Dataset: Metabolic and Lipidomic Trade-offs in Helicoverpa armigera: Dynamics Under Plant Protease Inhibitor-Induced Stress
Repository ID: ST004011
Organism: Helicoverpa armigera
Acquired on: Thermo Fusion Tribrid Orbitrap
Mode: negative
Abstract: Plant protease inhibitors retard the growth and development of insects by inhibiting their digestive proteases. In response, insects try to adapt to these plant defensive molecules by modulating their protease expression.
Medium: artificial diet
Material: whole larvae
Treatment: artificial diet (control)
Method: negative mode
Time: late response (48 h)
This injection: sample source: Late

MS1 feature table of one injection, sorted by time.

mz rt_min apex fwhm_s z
547.307 7.24 3.1e5 16 1
615.295 7.24 1.4e5 18 1
683.282 7.27 1.1e5 20 1
393.278 7.33 7.3e5 12 1
403.306 7.33 4.2e5 14 1
1034.675 7.33 2.1e5 14 1
639.557 7.33 2.0e5 12 1
491.320 7.39 7.5e5 21 1
481.336 7.60 1.2e5 11 1
492.348 7.69 1.4e5 15 -
527.305 7.72 3.5e6 19 1
561.323 7.72 1.3e6 31 1
629.311 7.72 5.8e5 31 -
493.336 7.75 1.3e7 28 1
987.679 7.75 1.4e5 13 1
1009.661 7.75 1.3e5 15 1
493.328 7.78 2.3e5 15 1
493.320 7.78 1.2e5 15 1
581.385 7.78 1.1e5 15 1
493.315 7.78 1.0e5 22 1
423.327 7.81 9.2e5 13 1
697.298 7.81 3.6e5 33 1
630.314 7.81 2.1e5 31 -
551.295 7.81 1.1e5 31 1
495.331 7.83 4.3e5 31 1
765.286 7.85 1.9e5 36 1
923.506 7.91 5.0e5 70 1
833.274 7.94 1.2e5 38 -
977.600 7.94 1.1e5 12 1
589.390 7.97 1.3e5 14 1
495.350 8.12 3.8e5 23 1
541.321 8.30 1.1e5 11 1
327.290 8.36 1.4e5 23 -
591.463 8.48 3.6e5 39 1
293.176 8.50 6.1e5 36 1
383.189 8.50 5.6e5 14 1
913.584 8.50 4.0e5 13 1
739.537 8.50 2.4e5 16 1
316.948 8.53 4.6e5 104 1
283.264 8.53 2.5e5 16 1
695.511 8.53 1.5e5 23 -
679.527 8.53 1.0e5 16 1
452.923 8.56 6.1e5 99 1
384.935 8.56 5.0e5 100 1
248.960 8.56 2.7e5 102 1
520.910 8.59 4.0e5 102 1
961.605 8.62 2.6e6 11 1
951.577 8.62 1.6e6 9 1
915.598 8.62 4.2e5 13 1
978.595 8.62 3.0e5 9 1
479.224 8.62 2.5e5 14 1
705.543 8.62 2.1e5 14 1
1029.593 8.62 1.2e5 11 1
443.248 8.65 1.6e6 18 1
489.253 8.65 6.6e5 18 1
721.527 8.71 1.1e5 18 1
555.336 8.83 2.7e6 18 1
782.477 8.92 1.2e5 14 1
685.516 8.95 1.2e5 14 1
661.466 9.07 1.8e5 45 1
656.885 9.07 1.6e5 102 -
374.906 9.07 1.0e5 106 -
567.463 9.13 6.7e5 29 1
510.881 9.13 1.4e5 102 -
637.432 9.16 8.0e5 13 1
627.404 9.16 2.0e5 13 1
442.894 9.16 1.4e5 106 -
578.869 9.16 1.3e5 102 -
593.479 9.19 1.6e6 41 1
621.437 9.19 3.8e5 14 1
723.542 9.19 1.8e5 14 1
611.409 9.19 1.8e5 14 1
734.477 9.19 1.0e5 14 1
550.448 9.25 1.1e5 13 1
671.511 9.34 1.4e5 14 1
831.503 9.34 1.3e5 18 1
724.873 9.34 1.0e5 72 -
629.467 9.37 9.9e4 14 1
588.898 9.40 3.1e5 102 -
857.519 9.40 1.6e5 21 1
697.526 9.43 2.7e5 20 1
669.495 9.43 1.1e5 14 1
575.468 9.49 4.0e5 36 1
717.519 9.52 5.5e5 14 1
695.511 9.52 1.8e5 14 1
597.380 9.52 1.3e5 13 1
769.503 9.58 3.3e5 16 1
743.487 9.58 1.7e5 16 1
355.322 9.64 4.5e5 18 1
661.517 9.67 1.3e5 15 1
595.495 9.70 2.6e5 49 -
687.532 9.70 2.3e5 15 1
760.493 9.70 1.4e5 15 1
583.368 9.73 1.7e6 13 1
446.377 9.73 1.2e5 9 1
798.529 9.76 2.5e5 15 1
848.545 9.76 1.3e5 15 1
631.482 9.79 6.4e5 15 1
699.470 9.79 1.0e5 13 1
736.493 9.82 2.4e6 15 1
804.480 9.82 4.3e5 13 1
872.467 9.82 2.3e5 13 1
940.455 9.82 1.7e5 11 1
1008.442 9.82 9.9e4 11 1
833.518 9.91 7.5e5 20 1
573.453 9.91 3.4e5 18 1
960.520 9.91 2.2e5 16 1
1028.507 9.91 1.4e5 16 1
901.506 9.91 1.1e5 22 1
824.545 9.94 2.7e6 14 1
719.535 9.94 1.8e6 14 1
892.532 9.94 4.8e5 14 1
787.522 9.94 3.0e5 14 1
855.509 9.94 1.7e5 14 1
596.498 9.94 1.0e5 56 1
709.482 10.00 4.2e5 20 1
673.493 10.03 1.6e5 14 1
883.534 10.09 1.6e5 16 1
731.535 10.09 1.2e5 18 1
745.503 10.12 1.2e6 16 1
552.472 10.12 2.2e5 20 1
686.477 10.12 2.2e5 14 1
813.491 10.12 1.7e5 14 1
748.513 10.12 1.4e5 20 1
761.545 10.15 8.2e5 14 1
859.534 10.15 7.2e5 16 1
829.533 10.15 1.5e5 14 1
577.484 10.18 2.6e6 24 1
812.545 10.18 3.3e5 14 1
645.472 10.18 2.5e5 18 1
369.337 10.18 2.0e5 20 1
713.459 10.18 1.1e5 18 1
758.543 10.21 2.0e5 16 1
771.519 10.21 1.8e5 17 1
784.514 10.24 3.1e5 14 1
786.530 10.24 1.2e5 20 1
774.529 10.27 1.1e6 11 1
551.468 10.27 6.8e5 23 -
842.517 10.27 1.7e5 11 1
565.390 10.27 1.2e5 11 1
645.498 10.30 1.6e5 15 1
721.552 10.30 1.2e5 11 1
553.467 10.33 9.9e4 11 -
738.511 10.40 1.9e7 11 1
712.494 10.40 4.7e6 11 1
800.546 10.40 2.1e6 22 1
806.496 10.40 1.7e6 10 1
657.499 10.40 8.1e5 13 1
780.481 10.40 4.5e5 10 1
874.484 10.40 4.0e5 10 1
762.509 10.40 2.5e5 15 1
868.533 10.40 2.2e5 26 1
942.471 10.40 1.8e5 11 1
675.509 10.40 1.4e5 13 1
848.468 10.40 1.1e5 15 1
850.561 10.43 1.4e5 15 1
835.533 10.49 3.3e5 23 1
611.400 10.49 2.5e5 16 1
733.553 10.52 2.5e5 16 1
685.483 10.52 1.6e5 16 1
826.546 10.55 8.2e5 14 -
549.453 10.55 5.2e5 20 1
826.532 10.55 4.1e5 12 -
763.562 10.55 3.1e5 16 1
826.522 10.55 2.4e5 16 1
700.494 10.55 2.0e5 18 1
826.514 10.55 1.9e5 12 1
826.565 10.58 2.8e7 18 1
745.551 10.58 2.4e6 16 1
575.469 10.58 1.1e6 20 1
816.535 10.58 2.9e5 23 1
621.475 10.58 1.9e5 20 1
894.549 10.61 2.1e6 23 1
711.499 10.61 4.1e5 14 -
775.562 10.61 2.3e5 16 1
813.540 10.64 1.5e5 20 1
827.526 10.64 1.1e5 16 -
861.551 10.67 2.1e6 18 1
383.354 10.67 5.2e5 16 1
553.485 10.67 2.6e5 21 1
726.509 10.67 2.0e5 19 -
929.539 10.67 1.3e5 18 1
747.519 10.70 6.6e5 16 1
962.536 10.70 3.2e5 27 1
580.504 10.70 2.9e5 28 1
823.562 10.70 1.3e5 14 -
788.546 10.73 6.2e5 16 1
659.514 10.79 3.7e6 12 1
554.480 10.79 1.7e6 12 1
688.493 10.79 9.0e5 11 1
579.501 10.79 8.0e5 34 -
727.500 10.79 2.4e5 14 1
744.565 10.79 2.1e5 11 -
584.490 10.79 1.4e5 11 1
550.485 10.79 1.2e5 11 1
1030.524 10.79 1.1e5 19 1
596.490 10.82 1.8e6 9 1
814.562 10.82 5.7e5 18 1
586.461 10.82 2.4e5 11 1
544.451 10.82 2.3e5 11 1
